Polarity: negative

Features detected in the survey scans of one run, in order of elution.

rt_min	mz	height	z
77.98	339.216	2.0e3	-
77.98	1201.559	1.7e3	-
77.98	729.282	1.6e3	-
78.01	913.816	1.2e4	1
78.01	1217.844	2.0e3	-
78.01	443.244	1.9e3	-
78.01	607.425	1.9e3	-
78.01	962.614	1.8e3	-
78.01	757.582	1.8e3	-
78.01	1034.850	1.7e3	-
78.01	933.294	1.7e3	-
78.01	611.412	1.6e3	-
78.04	1015.547	8.1e3	-
78.04	1095.584	2.4e3	-
78.04	731.610	1.8e3	-
78.04	924.551	1.7e3	-
78.04	742.513	1.7e3	-
78.08	937.573	2.0e3	-
78.08	1129.578	1.8e3	-
78.08	925.551	1.8e3	-
78.11	1027.592	1.0e4	-
78.11	1013.548	8.2e3	-
78.11	1069.612	7.2e3	-
78.11	961.610	5.7e3	-
78.11	702.547	5.1e3	-
78.11	913.598	4.8e3	1
78.11	775.279	3.1e3	-
78.11	777.276	3.1e3	-
78.11	1075.515	2.9e3	-
78.11	743.547	2.0e3	-
78.11	1147.706	1.9e3	-
78.11	161.960	1.9e3	-
78.11	1321.147	1.8e3	-
78.11	278.918	1.6e3	-
78.11	829.582	1.5e3	-
78.14	622.445	3.4e3	-
78.14	1358.107	2.2e3	-
78.14	1174.307	1.7e3	-
78.14	757.598	1.6e3	-
78.14	1103.775	1.5e3	-
78.28	164.951	2.4e3	-
78.28	1058.681	2.2e3	-
78.28	528.904	2.0e3	-
78.28	736.245	1.7e3	-
78.31	517.264	1.7e3	-
78.34	417.095	1.8e3	-
78.34	218.966	1.5e3	-
78.41	750.510	2.7e3	-
78.41	783.505	2.2e3	-
78.41	1034.856	1.8e3	-
78.44	867.548	1.2e4	-
78.44	431.278	1.1e4	-
78.44	943.323	8.9e3	1
78.44	941.527	8.3e3	-
78.44	995.537	6.1e3	-
78.44	1070.614	5.9e3	-
78.44	1016.550	5.5e3	1
78.44	288.187	4.3e3	3
78.44	1073.610	3.6e3	-
78.44	998.540	3.4e3	-
78.44	925.471	2.9e3	-
78.44	649.523	2.8e3	-
78.44	889.584	2.4e3	-
78.44	798.531	2.2e3	-
78.44	828.586	2.0e3	-
78.44	422.926	1.9e3	-
78.44	697.300	1.8e3	-
78.44	1173.303	1.7e3	-
78.44	667.378	1.7e3	-
78.48	690.584	1.1e4	-
78.48	755.360	6.4e3	-
78.48	660.555	4.4e3	-
78.48	338.778	3.6e3	-
78.48	719.199	3.3e3	-
78.48	1024.722	2.1e3	-
78.48	527.293	1.9e3	-
78.48	827.590	1.8e3	-
78.48	552.068	1.8e3	-
78.48	1330.176	1.7e3	1
78.48	706.579	1.7e3	-
78.48	905.561	1.6e3	-
78.48	887.351	1.5e3	-
78.51	834.521	6.7e3	-
78.51	929.538	6.6e3	-
78.51	724.505	3.6e3	-
78.51	598.889	1.7e3	-
78.51	776.281	1.6e3	-
78.54	866.308	3.7e3	-
78.54	465.913	2.4e3	-
78.54	755.534	1.9e3	-
78.54	715.617	1.8e3	-
78.54	375.295	1.7e3	-
78.54	302.152	1.7e3	-
78.54	757.384	1.5e3	-
78.57	1088.806	1.3e4	1
78.57	804.512	9.2e3	1
78.57	1337.081	8.1e3	1
78.57	1070.797	7.2e3	1
78.57	821.569	4.7e3	-
78.57	754.366	4.2e3	-
78.57	1103.507	3.1e3	-
78.57	1119.295	2.0e3	-
78.57	1103.772	1.7e3	-
78.57	1076.513	1.7e3	-
78.57	550.264	1.7e3	-
78.57	835.363	1.6e3	-
78.57	1179.448	1.6e3	-
78.57	752.507	1.6e3	-
78.57	1135.672	1.6e3	-
78.60	891.580	2.2e3	-
78.60	622.083	1.7e3	-
78.60	740.480	1.5e3	-
78.63	448.118	2.0e3	-
78.66	287.186	9.8e3	3
78.66	996.539	5.3e3	-
78.66	1059.686	2.4e3	-
78.66	411.244	2.2e3	-
78.66	667.379	1.8e3	-
78.66	861.478	1.7e3	1
78.66	339.280	1.6e3	-
78.66	1319.666	1.5e3	-
78.69	223.960	1.8e3	-
78.69	402.909	1.6e3	-
78.73	339.201	3.2e3	-
78.73	753.484	2.3e3	-
78.73	833.628	1.9e3	-
78.79	799.491	4.0e3	1
78.79	973.575	2.4e3	-
78.79	1123.648	2.0e3	-
78.79	225.854	1.9e3	-
78.79	757.561	1.8e3	-
78.79	685.584	1.6e3	-
78.82	593.359	2.0e3	-
78.82	1287.172	2.0e3	-
78.82	1219.852	1.9e3	-
78.82	853.542	1.6e3	-
78.82	892.544	1.6e3	-
78.82	867.480	1.5e3	-
78.85	835.514	1.0e4	1
78.85	923.474	2.7e3	-
78.85	1292.155	2.3e3	-
78.85	1330.173	2.2e3	-
78.85	218.966	2.1e3	-
78.85	943.807	2.1e3	-
78.89	758.325	4.2e3	-
78.89	408.271	2.4e3	-
78.89	936.571	2.2e3	-
78.89	552.067	1.6e3	-
78.92	701.545	8.9e3	-
78.92	943.523	2.0e3	1
78.92	743.550	1.6e3	-
78.95	756.360	2.4e3	-
78.95	1073.515	2.0e3	-
78.95	926.473	1.7e3	-
78.95	776.280	1.6e3	-
78.95	1024.719	1.5e3	-
78.99	744.959	7.9e3	-
78.99	1159.571	2.6e3	-
78.99	832.631	2.5e3	-
78.99	761.603	1.8e3	-
78.99	409.770	1.7e3	-
78.99	527.293	1.7e3	-
79.02	407.267	1.1e4	-
79.02	1071.610	7.8e3	1
79.02	705.576	6.5e3	-
79.02	704.258	5.4e3	-
79.02	628.242	4.7e3	-
79.02	809.502	4.4e3	1
79.02	751.504	3.3e3	-
79.02	722.507	3.0e3	-
79.02	643.585	3.0e3	-
79.02	1061.487	2.1e3	-
79.02	1104.509	1.9e3	-
79.02	757.577	1.6e3	-
79.05	984.608	1.4e4	-
79.05	993.500	1.0e4	1
79.05	887.522	9.6e3	1
79.05	1051.594	7.3e3	1
79.05	534.394	5.2e3	-
79.05	937.599	3.0e3	1
79.05	715.597	2.9e3	-
79.05	955.512	2.8e3	-
79.05	741.474	2.4e3	-
79.05	697.300	2.3e3	-
79.05	1063.486	2.2e3	-
79.05	895.644	1.9e3	-
79.05	747.475	1.9e3	-
79.05	1027.875	1.8e3	-
79.05	1321.150	1.7e3	-
79.05	726.034	1.6e3	-
79.08	464.279	2.9e3	-
79.08	986.618	2.1e3	-
79.08	287.954	1.9e3	-
79.08	779.523	1.8e3	-
79.11	1122.642	2.6e3	-
79.11	225.854	1.7e3	-
79.11	706.580	1.7e3	-
79.15	1157.571	3.1e3	1
79.15	288.520	1.7e3	-
79.15	811.501	1.6e3	-
